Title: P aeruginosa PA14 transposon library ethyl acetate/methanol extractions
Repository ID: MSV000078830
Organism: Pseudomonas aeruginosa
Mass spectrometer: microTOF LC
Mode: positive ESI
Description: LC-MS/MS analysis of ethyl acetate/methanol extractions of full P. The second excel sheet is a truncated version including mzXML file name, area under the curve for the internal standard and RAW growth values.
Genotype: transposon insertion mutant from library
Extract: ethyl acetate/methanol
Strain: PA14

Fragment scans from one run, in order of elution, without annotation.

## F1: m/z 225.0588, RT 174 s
152.0568  62 / 153.0443  56 / 154.9823  83 / 155.0696  68 / 156.9804  68 / 170.0600  56 / 171.0589  71 / 178.0282  47 / 179.0588  1000 / 180.0776  62
207.0552  783

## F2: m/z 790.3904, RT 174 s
70.0676  90 / 99.0648  71 / 120.0801  108 / 155.0775  318 / 217.1471  71 / 229.1554  813 / 233.1330  118 / 261.1264  110 / 286.1743  118 / 287.1725  97
340.1145  77 / 345.2118  77 / 383.2245  1000 / 384.2354  153 / 390.1780  92 / 408.1966  97 / 474.2874  71 / 506.2482  92 / 507.7292  84 / 531.2930  82
562.2622  123 / 641.2780  71

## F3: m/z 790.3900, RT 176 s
70.0657  63 / 120.0774  67 / 136.0799  58 / 155.0752  50 / 229.1539  583 / 233.1277  316 / 245.1332  53 / 252.1318  59 / 261.1241  252 / 262.1266  42
286.1728  230 / 318.1573  44 / 383.2260  1000 / 384.2307  174 / 385.2295  81 / 399.1951  68 / 408.1887  132 / 505.2437  73 / 530.3004  176 / 544.2565  50
627.3341  86 / 677.3260  58

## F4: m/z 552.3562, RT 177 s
70.0652  111 / 86.0957  65 / 131.0818  35 / 183.1487  236 / 211.1442  456 / 212.1484  65 / 229.1536  1000 / 230.1603  138 / 243.7259  50 / 253.0583  35
255.1716  48 / 306.2171  97 / 307.2242  38 / 324.2274  87 / 342.2383  120 / 384.1752  41 / 421.2744  36 / 422.2693  54 / 439.3017  40 / 441.3015  34
463.2057  40 / 472.2212  43

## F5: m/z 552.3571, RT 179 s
71.0669  56 / 87.0960  45 / 112.0781  48 / 126.0518  59 / 133.9803  44 / 136.0764  52 / 167.1549  48 / 183.1496  355 / 211.1423  320 / 212.1524  57
227.1120  45 / 229.1531  1000 / 230.1615  150 / 237.1057  101 / 265.0922  46 / 290.0746  51 / 324.2310  111 / 325.2273  51 / 342.2352  104 / 359.1953  66
409.6979  44 / 439.2952  60

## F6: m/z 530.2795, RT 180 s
148.0624  89 / 155.0787  244 / 200.0727  92 / 227.0736  92 / 229.1523  1000 / 230.1643  146 / 242.1264  76 / 245.1211  196 / 256.1094  82 / 270.1286  120
278.1599  70 / 284.1344  209 / 293.0351  79 / 315.1173  76 / 339.0338  120 / 353.1803  92 / 407.1730  82 / 415.1347  89 / 443.2318  76 / 456.9166  85
483.2974  85 / 487.9046  76

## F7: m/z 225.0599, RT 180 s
113.9619  40 / 122.9581  42 / 141.9682  38 / 152.0494  118 / 153.0442  80 / 154.0552  42 / 156.0591  47 / 179.0599  1000 / 180.0675  95 / 181.0764  87
184.0691  35 / 197.0704  125 / 198.0751  42 / 207.0523  265 / 208.0548  118 / 225.0626  196

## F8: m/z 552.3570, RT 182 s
70.0656  222 / 98.0585  78 / 126.0588  63 / 144.0872  86 / 183.1499  336 / 197.1261  83 / 201.1106  68 / 211.1445  470 / 227.0925  76 / 229.1520  1000
230.1640  126 / 251.1552  78 / 261.1113  91 / 303.1038  86 / 315.0378  73 / 324.2290  66 / 326.2081  73 / 343.2245  71 / 360.1862  68 / 398.9569  109
421.2932  88 / 438.1598  68

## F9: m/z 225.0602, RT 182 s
118.0671  45 / 120.0423  51 / 129.0390  30 / 151.0555  33 / 152.0531  59 / 154.0471  48 / 170.0515  43 / 171.0538  51 / 179.0568  1000 / 180.0656  357
194.9129  38 / 197.0758  83 / 207.0560  305 / 208.0626  43

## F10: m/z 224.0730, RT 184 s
104.9609  30 / 118.9274  30 / 128.0489  27 / 146.0678  26 / 152.0514  66 / 154.0495  61 / 163.1083  43 / 170.0559  39 / 171.0533  75 / 174.9992  40
178.1926  27 / 179.0578  1000 / 180.0621  145 / 181.0641  143 / 184.0861  37 / 191.0697  37 / 197.0687  139 / 207.0539  350 / 208.0547  81 / 209.0701  30

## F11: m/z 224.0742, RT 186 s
120.0421  44 / 129.0462  29 / 130.0401  53 / 140.9596  38 / 152.0441  41 / 153.0551  47 / 154.0628  45 / 170.0555  41 / 171.0502  32 / 178.0309  35
179.0576  1000 / 180.0642  264 / 181.0689  110 / 188.9785  48 / 196.0802  48 / 197.0633  60 / 203.8769  32 / 204.0226  38 / 207.0557  301 / 208.0614  45
209.0516  41

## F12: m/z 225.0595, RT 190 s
128.0491  35 / 138.0762  47 / 152.0469  42 / 153.0362  29 / 156.0712  39 / 170.0569  74 / 171.0549  93 / 172.0523  47 / 178.9299  23 / 179.0580  1000
180.0642  325 / 182.0768  45 / 183.0500  41 / 184.0690  30 / 197.0686  51 / 198.0735  78 / 207.0556  353 / 208.0529  56 / 210.1224  41 / 212.0505  62

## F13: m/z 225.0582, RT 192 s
86.9372  50 / 104.9933  38 / 116.0531  44 / 120.0419  149 / 129.0604  54 / 152.0482  119 / 159.0630  44 / 160.0211  38 / 170.0593  141 / 171.0618  127
172.0604  46 / 178.0294  365 / 179.0577  1000 / 180.0646  498 / 181.0730  208 / 186.0888  48 / 197.0718  165 / 207.0532  244 / 208.0562  83 / 212.0572  105

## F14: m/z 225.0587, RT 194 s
86.9848  65 / 101.9398  100 / 102.0299  86 / 103.9705  56 / 145.0647  81 / 146.0521  60 / 153.0502  63 / 159.0631  63 / 160.0776  53 / 163.1035  51
170.0593  107 / 171.0542  74 / 178.0343  188 / 179.0580  1000 / 180.0597  579 / 181.0798  100 / 182.0762  63 / 197.0714  58 / 207.0522  702 / 208.0649  65
212.0908  60 / 225.0617  198

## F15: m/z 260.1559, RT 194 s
147.0630  163 / 155.9831  225 / 156.0786  209 / 158.0637  132 / 159.0683  419 / 162.0595  240 / 172.0768  217 / 175.0611  1000 / 176.0799  225 / 184.7955  155
186.0891  256 / 188.0679  155 / 189.0745  155 / 198.0933  155 / 211.1115  186 / 214.1322  186 / 242.1453  264 / 245.0502  186 / 258.1424  287

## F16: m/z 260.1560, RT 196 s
137.0893  168 / 146.0603  261 / 159.0692  1000 / 160.0700  580 / 162.0503  311 / 172.0773  378 / 174.0479  219 / 175.0610  975 / 185.0858  286 / 186.0872  311
187.0820  160 / 188.0772  277 / 200.1086  252 / 208.0485  244 / 241.1353  202 / 242.1503  202

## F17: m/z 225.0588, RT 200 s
129.0462  31 / 134.9335  31 / 152.0502  67 / 153.0449  45 / 154.0470  26 / 170.0620  83 / 171.0492  93 / 178.0414  41 / 179.0581  1000 / 180.0636  456
184.0648  73 / 184.9667  35 / 186.0458  26 / 197.0671  45 / 198.0668  40 / 207.0541  703 / 208.0524  73 / 213.0681  33

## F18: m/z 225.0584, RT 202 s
107.1138  20 / 126.0517  30 / 130.0330  20 / 143.0486  22 / 152.0470  119 / 153.0464  89 / 154.0472  25 / 159.0694  21 / 170.0603  68 / 171.0535  29
179.0585  1000 / 180.0646  440 / 197.0670  77 / 198.0735  31 / 207.0542  538 / 208.0575  67 / 212.0585  73 / 225.0623  245

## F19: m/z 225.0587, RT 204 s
152.0493  52 / 153.0430  50 / 170.0614  34 / 171.0550  28 / 179.0591  1000 / 180.0644  268 / 181.0671  26 / 197.0727  86 / 198.0663  27 / 207.0536  323
208.0591  106 / 212.0547  21

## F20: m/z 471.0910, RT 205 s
167.0805  75 / 184.0689  69 / 207.0567  69 / 209.0518  86 / 212.1785  80 / 223.0856  66 / 244.1403  100 / 245.1249  143 / 246.0734  63 / 247.0452  1000
248.0481  249 / 262.0597  117 / 264.1068  77 / 265.0531  117 / 273.0533  86 / 317.0662  54 / 379.1686  63 / 383.0760  60 / 426.9709  72 / 438.1865  69

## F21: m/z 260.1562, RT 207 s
131.0744  109 / 144.0394  102 / 146.0564  171 / 147.0616  287 / 156.0393  99 / 159.0654  1000 / 160.0701  198 / 162.0600  256 / 172.0754  140 / 173.0822  355
175.0615  467 / 176.0652  215 / 184.1814  130 / 186.0830  181 / 188.0711  529 / 189.0664  106 / 198.0964  215 / 200.1086  191 / 204.0866  99 / 212.1043  102
228.1409  102 / 242.1957  126

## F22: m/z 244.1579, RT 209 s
102.9269  229 / 144.0411  205 / 147.0787  295 / 158.9106  344 / 159.0655  1000 / 160.0697  926 / 172.0781  402 / 175.0582  279 / 180.9600  221 / 184.0750  418
185.0818  377 / 186.0891  246 / 187.0207  164 / 187.1166  180 / 199.0996  172 / 216.1239  156 / 226.1231  189 / 227.1306  156 / 242.1258  229

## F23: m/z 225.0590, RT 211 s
105.0457  48 / 152.0502  135 / 170.0594  48 / 171.0584  59 / 179.0582  1000 / 180.0650  795 / 181.0700  125 / 183.8611  37 / 184.0599  34 / 185.0818  57
196.0533  37 / 197.0712  142 / 207.0533  370 / 208.0679  123 / 210.1126  37 / 212.0517  141 / 213.0611  78

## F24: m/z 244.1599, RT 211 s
101.9591  87 / 140.0754  127 / 142.1577  131 / 154.0870  122 / 159.0660  1000 / 160.0697  96 / 172.0694  223 / 173.0818  127 / 175.0581  528 / 176.0682  131
184.0686  223 / 185.0823  144 / 186.0858  127 / 187.0860  114 / 214.1231  100 / 242.1532  362

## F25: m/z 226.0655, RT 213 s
101.9465  51 / 125.0376  65 / 130.0402  65 / 153.0467  79 / 154.0630  38 / 155.0615  59 / 156.0393  48 / 166.0687  48 / 179.0585  847 / 180.0657  1000
181.0757  289 / 182.0734  103 / 183.0531  75 / 184.0671  81 / 207.0544  366 / 208.0564  69 / 212.0577  107 / 213.0615  42

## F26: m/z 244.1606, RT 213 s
81.0674  178 / 122.1042  117 / 130.0620  107 / 146.0569  188 / 154.0741  162 / 158.0683  142 / 159.0682  1000 / 160.0682  315 / 162.0519  284 / 172.0745  538
173.0720  122 / 174.0449  86 / 175.0647  223 / 184.0898  310 / 185.0794  183 / 186.1015  208 / 188.1034  152 / 200.1010  127 / 212.9127  107 / 214.1142  127
242.1516  426

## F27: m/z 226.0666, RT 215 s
101.9464  59 / 119.9585  91 / 152.0488  40 / 153.0538  51 / 154.0661  50 / 155.9835  46 / 166.9816  34 / 171.0587  37 / 179.0607  666 / 180.0656  1000
181.0695  104 / 183.1965  53 / 184.0775  33 / 186.0633  34 / 195.0553  37 / 207.0557  248 / 208.0514  67 / 212.0538  229 / 212.1306  50 / 213.0722  29
215.0665  39

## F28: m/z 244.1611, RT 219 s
68.0108  40 / 120.0770  44 / 130.0592  89 / 131.0668  53 / 144.0410  38 / 146.9086  53 / 152.0361  85 / 158.0599  54 / 159.0662  1000 / 160.0666  91
168.0786  45 / 169.0718  56 / 172.0781  250 / 173.0799  112 / 175.0639  85 / 184.0749  269 / 185.0768  58 / 186.0908  73 / 199.0996  64 / 203.0857  47
217.1276  42 / 242.1548  165

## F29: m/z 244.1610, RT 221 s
106.0673  57 / 116.0120  68 / 130.0617  111 / 142.0589  54 / 147.0684  81 / 158.0519  63 / 159.0666  1000 / 160.0685  156 / 162.0515  54 / 172.0743  339
173.0839  179 / 174.0475  59 / 175.0647  156 / 184.0751  188 / 185.0786  77 / 186.0842  127 / 198.0845  81 / 202.0877  66 / 217.0618  84 / 228.1445  57
229.0944  54 / 242.1515  253

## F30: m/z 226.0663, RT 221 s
101.9463  30 / 118.9411  42 / 152.0518  34 / 152.9570  36 / 153.0547  73 / 156.0469  32 / 159.0230  34 / 171.0583  69 / 179.0594  487 / 180.0651  1000
181.0709  83 / 184.0599  83 / 185.0817  48 / 195.0549  48 / 197.0759  75 / 199.0905  26 / 207.0520  93 / 208.0572  47 / 210.1218  34 / 212.0573  128
213.0565  40
